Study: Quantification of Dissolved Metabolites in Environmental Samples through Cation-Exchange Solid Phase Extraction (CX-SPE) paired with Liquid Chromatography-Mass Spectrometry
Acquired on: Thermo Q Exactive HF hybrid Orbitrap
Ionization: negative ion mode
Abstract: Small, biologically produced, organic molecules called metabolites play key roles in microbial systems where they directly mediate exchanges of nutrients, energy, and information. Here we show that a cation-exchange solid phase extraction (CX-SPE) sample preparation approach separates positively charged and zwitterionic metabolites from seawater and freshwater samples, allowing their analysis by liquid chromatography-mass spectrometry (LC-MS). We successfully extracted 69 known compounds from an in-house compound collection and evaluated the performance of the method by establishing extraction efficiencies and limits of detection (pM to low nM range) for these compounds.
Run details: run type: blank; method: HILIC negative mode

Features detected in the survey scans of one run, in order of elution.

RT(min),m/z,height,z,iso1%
1.18,123.067,1.9e5,-,-
1.18,76.003,8.5e4,-,-
1.18,94.004,6.9e4,-,-
1.18,83.043,4.3e4,-,-
1.18,131.061,3.9e4,-,-
1.20,208.934,7.9e4,-,-
1.22,190.073,1.5e5,-,-
1.22,242.105,6.2e4,-,-
1.22,172.070,5.5e4,-,-
1.22,115.050,5.0e4,-,-
1.22,159.030,4.8e4,-,-
1.22,112.051,4.7e4,-,-
1.22,162.030,4.7e4,-,-
1.22,119.048,4.6e4,-,-
1.22,257.116,4.5e4,-,-
1.22,326.188,3.9e4,-,-
1.23,157.086,5.4e4,-,-
1.23,170.101,5.3e4,-,-
1.23,379.138,4.4e4,-,-
1.25,378.146,6.2e4,-,-
1.26,61.027,6.0e4,-,-
1.29,166.957,6.6e4,-,-
1.29,227.216,4.9e4,-,-
1.31,173.957,4.0e4,-,-
1.32,297.153,1.9e5,-,-
1.32,61.010,4.6e4,-,-
1.34,66.009,2.9e5,-,-
1.34,123.067,2.2e5,-,-
1.34,265.149,1.5e5,-,-
1.34,146.035,1.1e5,-,-
1.34,191.057,4.5e4,-,-
1.36,134.071,2.0e5,-,-
1.36,76.987,1.2e5,-,-
1.36,160.062,1.2e5,-,-
1.36,188.094,9.7e4,-,-
1.36,204.089,8.1e4,-,-
1.36,110.043,7.9e4,-,-
1.36,187.074,7.0e4,-,-
1.36,146.055,6.3e4,-,-
1.36,193.073,5.7e4,-,-
1.36,434.107,5.1e4,-,-
1.36,189.089,4.7e4,-,-
1.36,139.062,4.5e4,-,-
1.37,334.182,2.4e5,1,23
1.37,167.053,1.2e5,-,-
1.37,277.145,1.2e5,-,-
1.37,295.136,8.6e4,-,-
1.37,298.130,5.4e4,-,-
1.37,339.905,5.4e4,-,-
1.39,252.088,2.7e5,-,-
1.39,165.040,1.4e5,-,-
1.39,337.907,1.2e5,-,-
1.39,421.112,7.3e4,-,-
1.39,296.130,6.7e4,-,-
1.39,279.161,5.4e4,-,-
1.39,295.156,4.7e4,-,-
1.39,183.077,4.5e4,-,-
1.39,219.078,4.0e4,-,-
1.40,265.160,8.2e4,-,-
1.40,146.046,5.9e4,-,-
1.40,137.046,5.5e4,-,-
1.40,289.091,4.9e4,-,-
1.40,261.052,4.8e4,-,-
1.42,168.989,1.2e5,-,-
1.42,291.161,7.4e4,-,-
1.42,228.205,7.0e4,-,-
1.42,241.072,5.5e4,-,-
1.42,247.171,5.1e4,-,-
1.42,300.088,5.1e4,-,-
1.42,235.098,4.2e4,-,-
1.43,236.097,2.5e5,-,-
1.43,227.990,1.7e5,-,-
1.43,210.077,1.7e5,-,-
1.43,239.129,1.4e5,-,-
1.43,298.073,1.1e5,-,-
1.43,233.155,9.8e4,-,-
1.43,195.139,9.4e4,-,-
1.43,311.130,8.9e4,-,-
1.43,236.105,8.2e4,-,-
1.43,302.043,7.5e4,-,-
1.43,169.061,7.5e4,-,-
1.43,263.075,6.8e4,-,-
1.43,255.070,5.5e4,-,-
1.43,273.077,5.2e4,-,-
1.43,239.113,4.6e4,-,-
1.43,157.086,4.2e4,-,-
1.45,283.134,1.8e5,-,-
1.45,241.181,1.2e5,-,-
1.45,247.098,1.1e5,-,-
1.45,301.145,1.0e5,-,-
1.45,196.065,9.6e4,-,-
1.45,101.023,8.4e4,-,-
1.45,233.082,7.9e4,-,-
1.45,275.130,7.5e4,-,-
1.45,303.124,7.4e4,-,-
1.45,248.080,7.1e4,-,-
1.45,269.140,6.9e4,-,-
1.45,267.161,6.8e4,-,-
1.45,270.078,6.5e4,-,-
1.45,171.102,5.5e4,-,-
1.45,301.182,5.5e4,-,-
1.45,255.197,5.3e4,-,-
1.45,247.062,5.2e4,-,-
1.45,307.134,5.0e4,-,-
1.45,166.014,4.4e4,-,-
1.45,288.019,4.3e4,-,-
1.47,211.036,2.3e5,-,-
1.47,193.087,1.6e5,-,-
1.47,230.140,1.1e5,-,-
1.47,231.139,9.9e4,-,-
1.47,293.119,9.0e4,-,-
1.47,329.086,6.2e4,-,-
1.47,301.109,6.0e4,-,-
1.47,281.140,5.4e4,-,-
1.47,283.171,4.5e4,-,-
1.47,343.156,4.2e4,-,-
1.47,299.166,4.0e4,-,-
1.47,229.181,3.9e4,-,-
1.48,257.119,1.5e5,-,-
1.48,249.150,1.4e5,-,-
1.48,227.165,1.3e5,-,-
1.48,228.089,9.0e4,-,-
1.48,289.055,8.6e4,-,-
1.48,245.155,8.5e4,-,-
1.48,265.124,7.4e4,-,-
1.48,211.170,5.7e4,-,-
1.48,289.145,5.7e4,-,-
1.50,237.092,2.2e5,-,-
1.50,315.070,1.8e5,-,-
1.50,229.124,1.6e5,-,-
1.50,297.114,1.2e5,-,-
1.50,243.139,1.1e5,-,-
1.50,259.134,9.8e4,-,-
1.50,281.083,9.6e4,-,-
1.50,317.140,9.5e4,-,-
1.50,273.150,9.3e4,-,-
1.50,285.150,7.9e4,-,-
1.50,229.145,7.6e4,-,-
1.50,329.140,7.0e4,-,-
1.50,311.094,6.3e4,-,-
1.50,263.129,5.0e4,-,-
1.51,235.113,1.8e5,-,-
1.51,209.154,1.7e5,-,-
1.51,197.154,1.6e5,-,-
1.51,207.066,1.3e5,-,-
1.51,249.059,1.1e5,-,-
1.51,275.093,1.1e5,-,-
1.51,315.034,9.6e4,-,-
1.51,289.109,9.1e4,-,-
1.51,295.098,9.0e4,-,-
1.51,271.098,8.7e4,-,-
1.51,315.124,7.8e4,-,-
1.51,325.145,7.6e4,-,-
1.53,255.140,2.7e5,-,-
1.53,173.118,2.5e5,-,-
1.53,209.097,2.3e5,-,-
1.53,279.034,2.2e5,-,-
1.53,239.140,1.8e5,-,-
1.53,267.103,1.7e5,-,-
1.53,167.053,1.6e5,-,-
1.53,211.000,1.3e5,-,-
1.53,287.129,1.3e5,-,-
1.53,285.114,1.2e5,-,-
1.53,219.102,1.0e5,-,-
1.53,197.083,9.3e4,-,-
1.53,241.145,8.3e4,-,-
1.54,197.020,3.1e5,-,-
1.54,89.013,2.6e5,-,-
1.54,198.078,2.4e5,-,-
1.54,162.078,2.2e5,-,-
1.54,301.055,1.8e5,-,-
1.54,135.055,1.6e5,-,-
1.54,185.083,1.6e5,-,-
1.54,174.078,1.6e5,-,-
1.54,149.979,1.5e5,-,-
1.54,215.108,1.5e5,-,-
1.54,329.050,1.5e5,-,-
1.54,299.129,1.4e5,-,-
1.54,283.098,1.3e5,-,-
1.54,273.114,1.2e5,-,-
1.54,63.961,7.9e4,-,-
1.56,93.008,2.6e5,-,-
1.56,183.139,2.5e5,-,-
1.56,116.024,2.1e5,-,-
1.56,243.103,2.0e5,-,-
1.56,97.040,1.9e5,-,-
1.56,211.134,1.9e5,-,-
1.56,69.008,1.7e5,-,-
1.56,129.091,1.6e5,-,-
1.56,258.044,1.4e5,-,-
1.56,203.108,1.3e5,-,-
1.56,190.073,1.3e5,-,-
1.56,61.036,1.1e5,-,-
1.56,158.072,8.9e4,-,-
1.57,108.056,2.8e5,-,-
1.57,92.049,2.7e5,-,-
1.57,114.019,2.1e5,-,-
1.57,134.071,2.1e5,-,-
1.57,200.094,1.7e5,-,-
1.57,137.035,1.6e5,-,-
